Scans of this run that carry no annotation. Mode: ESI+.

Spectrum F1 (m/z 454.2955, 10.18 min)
[
(389.7148,1000)
(89.0554,948)
(232.1422,828)
(188.1024,793)
(452.3210,776)
(389.2133,741)
(133.0860,655)
(166.0903,655)
(177.1085,621)
(378.2245,621)
(113.1277,604)
(121.0651,604)
(304.1976,569)
(387.2629,569)
]

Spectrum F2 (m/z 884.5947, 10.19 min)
[
(884.5994,1000)
(133.0837,117)
(867.5717,93)
(233.1890,92)
(868.5791,63)
(234.1937,62)
(277.2062,55)
(177.1113,46)
(221.1401,44)
(115.0835,41)
(117.0890,39)
(119.0836,39)
(526.2994,39)
(247.1503,38)
]

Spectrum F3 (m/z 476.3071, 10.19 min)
[
(276.1566,1000)
(476.3135,911)
(459.2772,866)
(409.2505,731)
(221.1364,687)
(171.0730,627)
(177.1078,627)
(467.3000,627)
(278.2267,612)
(411.7289,612)
(456.8053,597)
(460.2889,552)
(133.0867,537)
(87.0396,507)
]

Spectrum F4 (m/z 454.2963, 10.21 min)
[
(451.2976,1000)
(451.2361,290)
(144.0739,213)
(188.1125,213)
(287.1710,213)
(415.2671,207)
(386.7365,195)
(121.0669,189)
(393.2059,189)
(282.1773,177)
(155.0991,172)
(348.7110,160)
(361.8530,154)
(443.8048,154)
]

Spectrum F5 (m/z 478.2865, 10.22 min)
[
(478.2847,1000)
(326.2041,356)
(177.1218,284)
(476.3086,208)
(411.2232,201)
(348.2165,197)
(233.1850,166)
(155.0925,128)
(144.0767,125)
(175.0999,125)
(290.1338,125)
(133.0814,121)
(122.0695,118)
(107.0575,114)
]

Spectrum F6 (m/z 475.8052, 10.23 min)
[
(467.2927,1000)
(133.0826,885)
(121.0616,796)
(475.8036,618)
(465.3218,605)
(464.8062,497)
(254.1412,458)
(277.2136,350)
(473.3164,344)
(165.0893,318)
(321.2434,312)
(331.1238,287)
(408.7595,287)
(166.0896,280)
]

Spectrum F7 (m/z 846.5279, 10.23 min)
[
(846.5261,1000)
(842.5623,223)
(807.9822,101)
(215.0852,65)
(423.2116,63)
(595.3223,56)
(843.5786,54)
(290.1445,52)
(93.0614,50)
(245.0566,50)
(200.1028,47)
(508.2770,47)
(165.0879,45)
(271.1497,45)
]

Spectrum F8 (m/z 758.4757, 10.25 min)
[
(758.4753,1000)
(754.5135,67)
(755.5654,45)
(331.1716,41)
(199.0950,38)
(686.3706,36)
(229.1068,33)
(177.0891,32)
(435.2195,31)
(186.0866,29)
(685.3789,29)
(523.2786,28)
(260.1209,27)
(171.0587,26)
]

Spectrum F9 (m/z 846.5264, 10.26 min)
[
(846.5305,1000)
(842.5759,309)
(207.1427,130)
(807.9974,102)
(233.1881,78)
(713.4396,76)
(843.5800,76)
(218.0910,72)
(844.5954,64)
(843.2922,58)
(611.3512,56)
(265.2063,54)
(263.0867,52)
(331.1803,52)
]

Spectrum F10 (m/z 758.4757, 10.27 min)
[
(758.4746,1000)
(755.5382,64)
(199.0906,50)
(754.5241,37)
(287.1422,36)
(523.2692,32)
(157.0721,29)
(559.1307,28)
(685.3909,27)
(438.2484,26)
(756.5137,26)
(391.1863,24)
(685.3694,24)
(686.3807,23)
]

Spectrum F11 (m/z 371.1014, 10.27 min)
[
(355.0693,1000)
(356.0741,543)
(299.0579,371)
(286.0077,362)
(285.0120,294)
(268.9792,290)
(270.9718,222)
(225.0499,208)
(266.9982,149)
(268.8802,136)
(226.0432,131)
(369.3175,127)
(91.0543,122)
(305.1181,122)
]

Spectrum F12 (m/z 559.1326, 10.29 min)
[
(559.1326,1000)
(373.0988,183)
(225.0475,89)
(301.0576,86)
(357.0685,73)
(227.0401,63)
(226.0466,55)
(224.0640,55)
(355.0676,45)
(223.0645,44)
(371.1019,44)
(299.0646,43)
(285.0045,42)
(177.1109,41)
]

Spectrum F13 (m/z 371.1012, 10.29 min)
[
(355.0740,1000)
(285.0132,438)
(91.0528,392)
(356.0694,332)
(357.0699,297)
(266.9924,290)
(283.0244,233)
(299.0580,187)
(286.0081,184)
(281.0627,166)
(225.0398,145)
(268.9728,131)
(268.9976,131)
(343.8321,124)
]

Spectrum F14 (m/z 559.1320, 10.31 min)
[
(559.1328,1000)
(373.1011,237)
(287.0136,134)
(225.0598,128)
(301.0575,102)
(321.2417,95)
(177.1127,89)
(165.0862,81)
(224.0664,78)
(448.2705,74)
(358.0670,62)
(277.2192,58)
(226.0455,56)
(447.2688,51)
]

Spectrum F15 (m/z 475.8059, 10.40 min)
[
(89.0534,1000)
(451.2280,761)
(411.2244,642)
(464.8234,569)
(243.1522,495)
(121.0553,385)
(409.2410,385)
(467.2940,385)
(475.8041,376)
(278.2251,339)
(152.1124,330)
(162.1192,321)
(459.2882,321)
(166.0889,303)
]

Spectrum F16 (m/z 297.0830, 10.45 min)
[
(283.0266,1000)
(225.0412,720)
(266.9983,573)
(91.0532,433)
(284.0488,402)
(213.0076,226)
(211.9248,207)
(249.0073,195)
(268.9995,183)
(227.0244,177)
(239.0086,171)
(286.0215,159)
(289.0300,159)
(265.0213,140)
]

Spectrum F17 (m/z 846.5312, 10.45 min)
[
(846.5304,1000)
(842.5684,104)
(843.5755,89)
(233.1972,69)
(611.3159,62)
(843.0566,57)
(133.0846,53)
(331.1946,51)
(479.3305,51)
(844.9890,48)
(205.0689,45)
(714.4319,45)
(472.9425,44)
(499.5475,44)
]

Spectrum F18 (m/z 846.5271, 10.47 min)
[
(846.5259,1000)
(842.5791,144)
(807.9968,138)
(774.4238,107)
(713.4465,91)
(348.1768,87)
(611.3247,80)
(435.2273,77)
(133.0831,75)
(233.1936,75)
(825.5403,73)
(843.5997,73)
(331.1754,66)
(171.1012,60)
]

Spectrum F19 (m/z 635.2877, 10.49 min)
[
(635.2847,1000)
(418.1799,223)
(575.2645,215)
(475.2119,210)
(377.1681,206)
(576.2491,197)
(447.2254,159)
(606.3051,159)
(133.0946,146)
(519.2849,133)
(459.1585,129)
(391.1822,124)
(587.3135,124)
(607.2852,124)
]

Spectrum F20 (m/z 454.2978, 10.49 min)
[
(452.2992,1000)
(451.2882,947)
(177.1043,747)
(166.0869,667)
(389.2082,667)
(451.3154,653)
(287.1409,586)
(161.1008,573)
(133.0853,547)
(445.2736,493)
(445.7940,493)
(452.2217,467)
(399.7559,440)
(390.2142,427)
]

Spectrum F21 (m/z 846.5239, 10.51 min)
[
(846.5264,1000)
(842.5652,147)
(843.5722,131)
(844.5673,91)
(271.1552,80)
(507.2867,69)
(171.0559,61)
(363.3928,59)
(757.4990,59)
(303.1492,58)
(722.1337,54)
(322.2526,53)
(419.2255,53)
(315.1779,51)
]

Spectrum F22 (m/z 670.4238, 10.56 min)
[
(670.4236,1000)
(347.1649,47)
(243.1217,42)
(597.3223,42)
(667.4621,40)
(287.1450,35)
(331.1776,31)
(666.4702,31)
(257.1351,29)
(435.2234,29)
(419.2301,28)
(171.0643,24)
(279.2374,24)
(155.0688,22)
]

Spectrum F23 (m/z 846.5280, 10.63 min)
[
(846.5275,1000)
(842.5969,159)
(843.5743,100)
(303.1351,92)
(808.0120,65)
(825.5438,59)
(243.1213,57)
(309.1971,57)
(331.1704,55)
(773.4171,55)
(785.8865,55)
(281.1912,52)
(566.6622,52)
(807.9824,52)
]

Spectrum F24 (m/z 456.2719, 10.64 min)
[
(456.2725,1000)
(177.1132,321)
(445.2754,279)
(188.1045,158)
(89.0691,153)
(285.8382,153)
(133.0838,140)
(155.0997,140)
(275.1993,140)
(453.8071,140)
(216.9179,135)
(271.1471,130)
(445.7936,130)
(166.0823,126)
]

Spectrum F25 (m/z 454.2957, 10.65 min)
[
(451.2961,1000)
(188.1067,657)
(177.1085,515)
(263.0481,434)
(133.0858,394)
(144.0758,384)
(326.2088,384)
(121.0974,333)
(157.9989,323)
(304.1909,323)
(232.1275,313)
(119.0450,303)
(165.0858,263)
(308.8859,263)
]

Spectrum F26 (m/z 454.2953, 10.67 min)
[
(451.2917,1000)
(89.0572,667)
(389.2182,471)
(452.3088,382)
(165.0919,366)
(445.2837,350)
(389.3675,301)
(133.0845,285)
(177.1064,285)
(367.2132,268)
(386.8994,260)
(435.2224,260)
(408.2190,252)
(188.1038,244)
]

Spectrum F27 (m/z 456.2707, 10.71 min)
[
(456.2689,1000)
(90.0581,156)
(277.2177,156)
(298.1707,151)
(394.2148,133)
(346.7941,128)
(199.1231,124)
(304.6909,124)
(419.2256,124)
(283.1772,119)
(89.0459,115)
(254.1444,115)
(133.0819,110)
(454.2200,110)
]

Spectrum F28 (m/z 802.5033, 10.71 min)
[
(802.5031,1000)
(798.5471,137)
(799.5675,89)
(331.1652,58)
(243.1211,56)
(216.0970,53)
(233.1900,52)
(798.4993,49)
(799.5277,45)
(464.2465,41)
(215.0938,38)
(729.4111,38)
(127.0414,37)
(199.0884,37)
]

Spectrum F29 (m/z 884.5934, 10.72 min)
[
(884.5965,1000)
(277.2179,207)
(133.0830,183)
(89.0536,136)
(147.0767,68)
(150.0659,68)
(868.5660,68)
(177.1123,67)
(869.5718,63)
(713.4520,52)
(817.5149,49)
(839.6504,49)
(303.2386,44)
(867.5771,42)
]

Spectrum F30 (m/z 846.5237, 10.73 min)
[
(846.5237,1000)
(842.5653,148)
(479.2583,76)
(303.1357,63)
(277.2230,56)
(567.2967,53)
(844.4197,53)
(218.0727,51)
(773.4414,51)
(259.0893,49)
(523.2679,49)
(246.1145,48)
(581.4482,48)
(89.0565,46)
]

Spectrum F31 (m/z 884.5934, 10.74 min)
[
(884.5903,1000)
(233.1898,221)
(89.0557,107)
(867.5807,104)
(147.0779,99)
(175.0979,85)
(121.0608,70)
(868.5686,62)
(277.2124,54)
(191.1045,53)
(713.4363,51)
(131.0645,50)
(867.5211,50)
(111.0114,48)
]

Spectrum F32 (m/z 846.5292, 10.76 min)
[
(846.5198,1000)
(842.5735,290)
(419.2310,142)
(331.1686,115)
(808.0128,86)
(843.5944,78)
(375.1992,73)
(133.0786,62)
(283.1922,59)
(524.3101,59)
(809.0048,59)
(246.0934,57)
(207.1396,56)
(844.9871,56)
]

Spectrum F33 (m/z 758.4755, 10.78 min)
[
(758.4758,1000)
(754.5230,50)
(626.3661,37)
(215.0895,29)
(685.3795,27)
(271.1500,25)
(755.5160,25)
(243.1203,22)
(419.1969,21)
(435.2171,20)
(226.9540,19)
(133.0836,19)
(419.2336,19)
(756.9717,18)
]

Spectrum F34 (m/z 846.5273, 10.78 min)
[
(846.5309,1000)
(808.0075,100)
(419.2250,80)
(844.4962,64)
(842.5511,61)
(271.1465,56)
(773.4089,55)
(331.1637,53)
(89.0634,50)
(242.8594,47)
(485.8036,44)
(843.5793,42)
(202.0819,41)
(281.0607,41)
]

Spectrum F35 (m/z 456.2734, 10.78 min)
[
(456.2762,1000)
(133.0827,281)
(113.1322,177)
(389.2168,156)
(235.1426,153)
(89.0480,107)
(270.1502,89)
(298.6952,89)
(277.2177,86)
(390.2139,86)
(299.0623,83)
(363.1751,83)
(445.7684,80)
(447.7001,80)
]

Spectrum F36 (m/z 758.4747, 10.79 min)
[
(758.4788,1000)
(754.5219,77)
(287.1435,54)
(419.2218,47)
(755.5228,47)
(507.2793,45)
(391.1962,44)
(685.3688,42)
(243.1257,38)
(755.4755,31)
(232.0856,30)
(277.2208,26)
(215.0876,25)
(508.2928,24)
]

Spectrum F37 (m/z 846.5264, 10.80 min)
[
(846.5294,1000)
(842.5790,85)
(773.4390,65)
(233.1797,57)
(419.2259,57)
(713.4497,51)
(697.4135,48)
(391.1883,47)
(597.2101,47)
(712.9829,47)
(844.7488,45)
(613.3325,44)
(287.1434,43)
(843.5846,43)
]

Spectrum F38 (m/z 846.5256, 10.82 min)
[
(846.5300,1000)
(842.5732,158)
(199.0963,105)
(243.1214,78)
(713.4485,72)
(278.2260,61)
(544.0033,61)
(174.0259,58)
(149.1351,51)
(463.1910,50)
(524.2858,48)
(843.5813,48)
(216.0953,46)
(474.8864,46)
]

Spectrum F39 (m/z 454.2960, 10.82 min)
[
(452.2940,1000)
(451.3061,773)
(121.0614,742)
(321.2469,557)
(389.7112,526)
(232.1291,412)
(133.0866,381)
(411.0706,340)
(221.1350,330)
(389.2269,330)
(166.0735,320)
(188.1005,320)
(204.1090,320)
(320.9084,320)
]

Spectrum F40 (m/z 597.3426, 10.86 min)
[
(597.3445,1000)
(595.3402,363)
(595.2891,123)
(321.9263,103)
(276.1467,99)
(165.0347,92)
(187.0982,92)
(193.0024,82)
(165.0748,79)
(425.7303,75)
(456.7707,75)
(540.7732,75)
(537.3026,72)
(552.8847,72)
]

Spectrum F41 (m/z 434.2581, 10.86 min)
[
(434.2604,1000)
(133.0937,149)
(121.0630,119)
(283.1772,99)
(415.2528,99)
(144.0734,96)
(201.1024,96)
(107.9649,92)
(431.2309,92)
(184.8954,89)
(326.1812,89)
(213.9900,79)
(199.0846,76)
(413.7898,76)
]

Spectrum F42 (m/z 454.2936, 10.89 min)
[
(451.2853,1000)
(133.0846,879)
(188.1003,561)
(452.2890,561)
(113.1285,505)
(450.2997,483)
(451.2256,472)
(232.1307,439)
(308.8188,439)
(315.2204,428)
(386.7442,396)
(165.0857,385)
(121.0609,352)
(445.7664,341)
]

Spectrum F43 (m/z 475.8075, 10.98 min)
[
(411.2209,1000)
(89.0558,980)
(133.0852,980)
(165.0908,726)
(411.7321,716)
(277.2172,667)
(278.2236,618)
(473.3380,618)
(408.7446,549)
(467.2873,510)
(467.7946,490)
(166.0898,451)
(465.3288,441)
(475.8024,441)
]

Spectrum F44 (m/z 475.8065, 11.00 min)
[
(467.2932,1000)
(411.2447,949)
(188.1035,929)
(133.0813,847)
(459.2884,704)
(149.0976,653)
(408.2035,561)
(89.0546,541)
(464.8099,521)
(304.1938,490)
(409.2514,459)
(177.1027,439)
(409.2967,439)
(451.2282,439)
]

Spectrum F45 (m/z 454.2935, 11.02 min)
[
(389.2187,1000)
(133.0839,707)
(451.2203,679)
(445.7835,514)
(451.3052,504)
(452.2898,477)
(113.1274,358)
(210.1190,330)
(259.1163,303)
(233.1794,293)
(188.0912,275)
(128.9819,266)
(299.1654,257)
(443.7894,257)
]

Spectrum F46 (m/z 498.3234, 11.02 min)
[
(495.3194,1000)
(496.3284,547)
(89.0525,270)
(489.3099,237)
(489.8134,209)
(232.1287,198)
(495.2600,169)
(133.0791,158)
(121.0532,151)
(209.1195,130)
(210.1106,130)
(230.1490,130)
(247.2051,130)
(277.2224,130)
]

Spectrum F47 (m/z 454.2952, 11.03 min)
[
(389.2168,1000)
(451.2955,925)
(177.1063,788)
(277.2213,625)
(155.0654,538)
(155.0810,525)
(188.1047,513)
(452.2283,400)
(341.2449,387)
(233.1858,375)
(451.2405,375)
(121.0582,363)
(150.0639,337)
(358.9646,337)
]

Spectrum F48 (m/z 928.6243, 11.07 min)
[
(928.6248,1000)
(277.2163,278)
(233.1880,259)
(923.9869,180)
(759.4988,139)
(911.5909,132)
(246.0969,126)
(277.1897,123)
(115.0422,114)
(95.0459,101)
(925.5739,101)
(165.0685,91)
(163.0151,82)
(592.9308,76)
]

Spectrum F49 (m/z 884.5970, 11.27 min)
[
(884.5954,1000)
(133.0850,87)
(233.1872,76)
(867.5682,69)
(89.0546,66)
(713.4537,47)
(868.5657,46)
(353.2200,45)
(234.1893,40)
(177.1276,34)
(319.2328,34)
(175.0982,30)
(165.0913,28)
(260.2271,27)
]

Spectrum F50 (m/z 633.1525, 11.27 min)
[
(633.1530,1000)
(371.1023,153)
(225.0488,117)
(299.0735,114)
(374.1109,103)
(223.0564,101)
(302.0454,89)
(355.0621,89)
(357.0775,87)
(268.0244,82)
(227.0277,76)
(630.3749,76)
(301.0587,69)
(373.1051,66)
]

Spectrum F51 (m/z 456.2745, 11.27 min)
[
(456.2700,1000)
(133.0840,306)
(304.1927,287)
(210.1212,155)
(389.2327,142)
(445.2806,142)
(277.2201,123)
(441.2917,116)
(209.1087,106)
(296.1915,103)
(389.7218,103)
(163.1087,84)
(178.1368,84)
(121.0604,81)
]

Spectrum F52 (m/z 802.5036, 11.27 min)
[
(802.5004,1000)
(798.5424,92)
(799.5645,41)
(232.0979,41)
(331.1721,28)
(133.0835,28)
(257.1351,28)
(669.4328,27)
(233.1890,26)
(359.2048,26)
(213.1111,24)
(551.3096,24)
(508.2747,24)
(155.0695,22)
]

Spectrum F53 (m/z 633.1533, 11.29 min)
[
(633.1549,1000)
(567.6851,174)
(566.8516,150)
(133.0827,140)
(446.1298,130)
(284.8183,121)
(448.1223,121)
(80.9432,116)
(301.0828,116)
(233.1596,111)
(359.1233,111)
(373.0815,111)
(111.1123,106)
(456.2681,106)
]

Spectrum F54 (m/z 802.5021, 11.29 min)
[
(802.5023,1000)
(798.5440,124)
(183.1002,51)
(171.0581,38)
(551.3045,36)
(781.5308,34)
(315.1783,32)
(800.5773,29)
(799.5567,28)
(282.8322,25)
(375.2011,24)
(463.2582,23)
(287.1366,22)
(262.1016,22)
]

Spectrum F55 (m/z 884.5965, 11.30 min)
[
(884.5947,1000)
(867.5554,163)
(233.1893,116)
(89.0560,57)
(868.5809,56)
(150.0651,55)
(131.0713,52)
(277.2161,52)
(147.0777,44)
(529.3268,44)
(713.4454,43)
(186.8834,42)
(87.9711,40)
(121.0491,37)
]

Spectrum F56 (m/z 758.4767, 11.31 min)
[
(758.4745,1000)
(243.1178,46)
(754.5214,44)
(331.1699,35)
(419.2252,32)
(685.3709,29)
(287.1421,27)
(435.2256,26)
(199.0967,24)
(755.5184,23)
(218.0782,23)
(259.1207,21)
(234.1925,20)
(91.0497,20)
]

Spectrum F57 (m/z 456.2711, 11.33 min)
[
(456.2683,1000)
(233.1899,218)
(445.2743,162)
(389.2190,153)
(376.2000,144)
(453.7918,129)
(221.1397,121)
(445.3136,115)
(282.1830,91)
(121.0678,88)
(328.1855,88)
(451.2384,88)
(337.1898,82)
(144.0763,79)
]

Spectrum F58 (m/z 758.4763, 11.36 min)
[
(758.4762,1000)
(331.1731,43)
(755.5220,37)
(507.2848,35)
(347.1624,33)
(243.1232,31)
(391.1974,29)
(447.2597,27)
(155.0671,24)
(287.1473,23)
(754.5300,23)
(463.2586,18)
(171.0664,17)
(685.3788,17)
]

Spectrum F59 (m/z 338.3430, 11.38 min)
[
(338.3460,1000)
(125.0945,225)
(83.0805,191)
(303.3020,186)
(89.0594,157)
(79.0420,153)
(321.3180,153)
(184.8842,136)
(85.0975,114)
(81.0624,110)
(179.1802,110)
(111.0999,106)
(135.1185,106)
(296.3680,106)
]

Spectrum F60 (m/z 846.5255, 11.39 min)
[
(846.5245,1000)
(842.5793,189)
(243.1184,98)
(843.5759,90)
(713.4460,86)
(183.0973,77)
(773.4628,61)
(227.1199,57)
(287.1451,56)
(214.0614,53)
(271.1564,53)
(381.2505,46)
(567.3064,46)
(808.0092,43)
]

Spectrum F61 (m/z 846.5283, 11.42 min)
[
(846.5283,1000)
(842.5847,143)
(713.4483,100)
(259.1163,69)
(808.0099,53)
(331.1770,51)
(842.4491,51)
(807.9559,50)
(844.5894,49)
(523.2666,47)
(89.0562,44)
(273.1540,39)
(183.1014,36)
(613.4847,36)
]

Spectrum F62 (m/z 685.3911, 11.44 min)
[
(685.3976,1000)
(683.4001,325)
(640.8828,65)
(331.2286,58)
(683.5126,56)
(332.7725,54)
(149.0667,49)
(165.0887,49)
(449.2212,47)
(362.7764,43)
(625.3947,43)
(271.1140,42)
(487.7879,42)
(164.9253,40)
]

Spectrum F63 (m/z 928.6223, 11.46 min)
[
(928.6178,1000)
(89.0557,219)
(911.5961,195)
(233.1904,159)
(147.0836,144)
(757.4745,138)
(259.1114,111)
(435.2536,108)
(832.4990,105)
(215.0941,96)
(221.1442,96)
(727.1210,93)
(147.0102,90)
(567.0097,90)
]

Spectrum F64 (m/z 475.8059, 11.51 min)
[
(223.0645,1000)
(299.0635,928)
(371.1019,813)
(297.0831,704)
(225.0412,585)
(133.0837,445)
(89.0550,422)
(355.0703,365)
(475.8074,357)
(239.0963,350)
(281.0475,323)
(459.2771,281)
(177.1107,243)
(464.8174,221)
]

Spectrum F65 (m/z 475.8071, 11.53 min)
[
(459.2836,1000)
(223.0614,955)
(232.1315,667)
(408.7560,667)
(239.0990,648)
(297.0944,640)
(411.2242,631)
(277.2181,567)
(467.2816,567)
(391.1956,549)
(464.8102,469)
(221.1430,450)
(285.0164,414)
(411.7292,414)
]

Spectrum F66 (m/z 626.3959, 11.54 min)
[
(626.3978,1000)
(553.3030,41)
(287.1487,34)
(375.1969,25)
(199.0930,23)
(623.4577,23)
(171.0608,19)
(188.0659,18)
]

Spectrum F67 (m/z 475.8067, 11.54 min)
[
(89.0536,1000)
(133.0849,834)
(221.1350,677)
(121.0602,590)
(411.2359,567)
(113.1333,496)
(243.1518,480)
(165.0922,472)
(223.0657,441)
(464.8185,433)
(299.0729,386)
(177.1084,378)
(467.2939,362)
(305.1397,346)
]

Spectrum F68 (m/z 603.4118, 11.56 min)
[
(603.4199,1000)
(133.0827,884)
(177.1122,531)
(121.0599,422)
(491.2839,354)
(89.0534,347)
(234.1871,313)
(277.2161,292)
(221.1378,272)
(138.0436,245)
(166.0945,245)
(175.0913,238)
(278.2193,231)
(167.1035,218)
]

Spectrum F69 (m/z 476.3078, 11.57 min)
[
(89.0560,1000)
(476.3079,926)
(133.0819,881)
(467.7911,570)
(411.2342,481)
(467.2966,437)
(177.1010,430)
(233.1844,415)
(102.0660,407)
(210.1209,407)
(459.2780,385)
(415.2535,363)
(260.1567,341)
(234.1942,319)
]

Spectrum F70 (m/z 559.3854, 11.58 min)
[
(559.3897,1000)
(165.0867,307)
(233.1953,300)
(89.0544,250)
(552.8615,229)
(277.2205,221)
(133.0799,200)
(87.0397,164)
(148.0857,157)
(209.1190,154)
(353.2166,150)
(359.2021,150)
(448.2764,146)
(293.2054,136)
]

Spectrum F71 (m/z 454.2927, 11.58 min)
[
(451.2939,1000)
(389.2175,552)
(452.3005,500)
(389.7145,455)
(445.7753,331)
(165.0921,214)
(386.7400,214)
(390.2200,214)
(437.2580,214)
(148.0905,201)
(221.1323,201)
(339.1095,201)
(117.0758,195)
(260.1674,195)
]

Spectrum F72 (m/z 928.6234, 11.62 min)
[
(928.6155,1000)
(233.1898,278)
(757.4702,198)
(133.0811,181)
(758.4601,178)
(177.1078,107)
(89.0555,100)
(149.0954,83)
(277.2154,81)
(544.2924,81)
(677.5117,81)
(209.1242,78)
(346.7924,78)
(183.0950,71)
]

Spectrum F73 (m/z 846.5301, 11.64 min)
[
(846.5306,1000)
(842.5816,202)
(121.0601,52)
(232.0951,46)
(843.5620,45)
(844.5849,44)
(843.5340,40)
(844.5198,39)
(435.2057,38)
(201.0635,36)
(808.0152,36)
(786.6443,34)
(842.8738,33)
(290.1321,30)
]

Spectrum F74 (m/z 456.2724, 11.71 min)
[
(456.2739,1000)
(389.2183,231)
(89.0577,154)
(407.2091,137)
(453.7685,137)
(277.2139,122)
(445.2758,105)
(326.7106,103)
(363.1784,103)
(103.0342,100)
(147.0788,100)
(232.1365,97)
(375.2091,97)
(287.0620,94)
]

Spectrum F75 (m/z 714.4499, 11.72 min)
[
(714.4487,1000)
(641.3542,47)
(199.0910,45)
(711.4971,42)
(391.1924,37)
(243.1178,31)
(233.1905,22)
(188.0682,21)
(710.4883,21)
(271.1510,20)
(375.2012,20)
(246.1128,19)
(215.0909,18)
(419.2304,17)
]

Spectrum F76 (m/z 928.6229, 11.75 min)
[
(928.6178,1000)
(233.1868,398)
(277.2132,383)
(757.4681,352)
(89.0550,337)
(758.4759,170)
(133.0866,159)
(173.0952,148)
(348.1880,136)
(177.1128,125)
(184.8908,125)
(670.4320,117)
(87.0415,114)
(235.1300,106)
]

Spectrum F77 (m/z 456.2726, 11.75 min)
[
(456.2729,1000)
(390.2237,262)
(144.0761,197)
(89.0541,167)
(177.1128,161)
(407.2003,154)
(271.1462,134)
(390.6986,118)
(184.8945,111)
(113.1329,108)
(389.2389,108)
(445.8070,105)
(389.7136,102)
(135.0961,98)
]

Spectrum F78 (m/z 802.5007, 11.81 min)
[
(802.5018,1000)
(799.5489,96)
(798.5436,95)
(199.0946,27)
(800.5563,26)
(463.2380,25)
(218.0718,20)
(781.5225,19)
(234.1986,19)
(303.1558,19)
(331.1870,18)
(331.1728,18)
(233.1837,16)
(243.1235,16)
]

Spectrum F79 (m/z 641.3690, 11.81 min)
[
(641.3718,1000)
(639.3578,153)
(129.9843,98)
(639.5483,83)
(590.2810,71)
(133.0812,61)
(339.2172,57)
(374.8449,57)
(518.8425,57)
(277.0816,55)
(118.0805,53)
(497.3632,51)
(504.7897,51)
(294.1790,49)
]

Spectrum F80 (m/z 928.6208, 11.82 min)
[
(928.6158,1000)
(926.6573,688)
(233.1871,268)
(757.4760,226)
(911.6047,191)
(131.0681,175)
(89.0544,172)
(121.0594,169)
(261.2198,159)
(277.2171,156)
(758.4844,146)
(759.4935,140)
(151.0807,121)
(149.0908,111)
]

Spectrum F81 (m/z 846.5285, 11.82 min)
[
(846.5270,1000)
(842.5822,111)
(843.5698,61)
(713.4453,58)
(758.4869,57)
(773.4382,55)
(807.9964,48)
(411.9402,47)
(199.0910,45)
(391.1925,43)
(612.3344,43)
(479.2377,40)
(311.2746,39)
(435.2197,37)
]

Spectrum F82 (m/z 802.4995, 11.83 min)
[
(802.5002,1000)
(798.5569,106)
(799.5541,65)
(479.2462,53)
(507.2826,34)
(331.1704,33)
(303.1388,32)
(567.2993,32)
(729.4043,30)
(287.1436,29)
(133.0797,27)
(243.1234,27)
(185.0814,26)
(232.0847,26)
]

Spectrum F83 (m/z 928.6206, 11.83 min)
[
(928.6287,1000)
(926.6550,450)
(757.4751,248)
(924.0270,245)
(89.0547,219)
(277.2147,216)
(87.0381,155)
(759.4865,155)
(233.1907,151)
(259.2092,147)
(801.4966,137)
(89.0295,130)
(758.4587,119)
(317.2178,112)
]

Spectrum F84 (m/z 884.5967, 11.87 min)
[
(884.5963,1000)
(233.1876,176)
(882.6373,164)
(133.0826,142)
(277.2204,112)
(713.4514,104)
(89.0555,96)
(177.1093,86)
(87.0398,79)
(867.5783,79)
(247.2102,57)
(714.4595,54)
(278.2236,52)
(129.0653,48)
]

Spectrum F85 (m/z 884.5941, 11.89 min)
[
(884.5941,1000)
(882.6277,421)
(713.4496,284)
(133.0817,254)
(233.1860,233)
(89.0550,141)
(867.5640,124)
(714.4461,118)
(277.2237,113)
(135.0794,78)
(149.0952,77)
(175.0958,75)
(391.1803,71)
(882.5619,65)
]

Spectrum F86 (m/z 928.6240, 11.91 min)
[
(928.6204,1000)
(89.0558,401)
(757.4818,260)
(758.4663,211)
(926.6246,194)
(277.2127,190)
(259.2098,183)
(87.0429,166)
(147.0760,156)
(911.6037,142)
(297.1723,131)
(759.4573,128)
(179.9966,125)
(669.4339,121)
]

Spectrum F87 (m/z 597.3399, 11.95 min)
[
(597.3448,1000)
(595.3401,229)
(140.0664,77)
(361.1558,64)
(579.3236,55)
(290.7401,53)
(566.8381,52)
(310.3229,48)
(184.8846,39)
(185.8643,39)
(282.8198,39)
(527.7548,39)
(132.0715,37)
(276.0773,36)
]

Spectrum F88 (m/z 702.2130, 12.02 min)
[
(371.1017,1000)
(225.0429,667)
(299.0629,503)
(355.0682,487)
(445.1134,475)
(285.0079,411)
(223.0630,392)
(297.0823,321)
(372.1018,316)
(429.0869,297)
(359.0282,285)
(356.0709,240)
(373.1034,227)
(447.1212,172)
]

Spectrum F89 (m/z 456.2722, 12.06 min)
[
(456.2732,1000)
(445.2908,176)
(435.2329,169)
(276.1492,124)
(176.1428,121)
(113.1272,111)
(210.1200,104)
(199.0923,101)
(408.2133,101)
(166.0854,98)
(254.1419,94)
(289.0199,94)
(305.1637,94)
(277.2087,91)
]

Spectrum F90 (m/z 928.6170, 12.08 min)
[
(928.6150,1000)
(757.4766,298)
(758.4720,185)
(277.2108,136)
(911.6030,125)
(233.1892,92)
(419.2235,78)
(219.1166,70)
(925.0186,68)
(209.1126,63)
(912.5948,63)
(759.4858,56)
(785.0972,54)
(757.6519,52)
]

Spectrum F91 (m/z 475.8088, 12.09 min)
[
(467.2932,1000)
(277.2141,990)
(177.1104,923)
(233.1859,769)
(133.0845,740)
(113.1304,731)
(464.8172,673)
(134.0906,596)
(348.7259,586)
(89.0541,519)
(121.0600,500)
(459.2785,490)
(412.2315,442)
(411.2304,394)
]

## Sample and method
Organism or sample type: Citrus sinensis
Instrument: maXis 4G
Extract: ethanol (100%)
Material: leaf
Title: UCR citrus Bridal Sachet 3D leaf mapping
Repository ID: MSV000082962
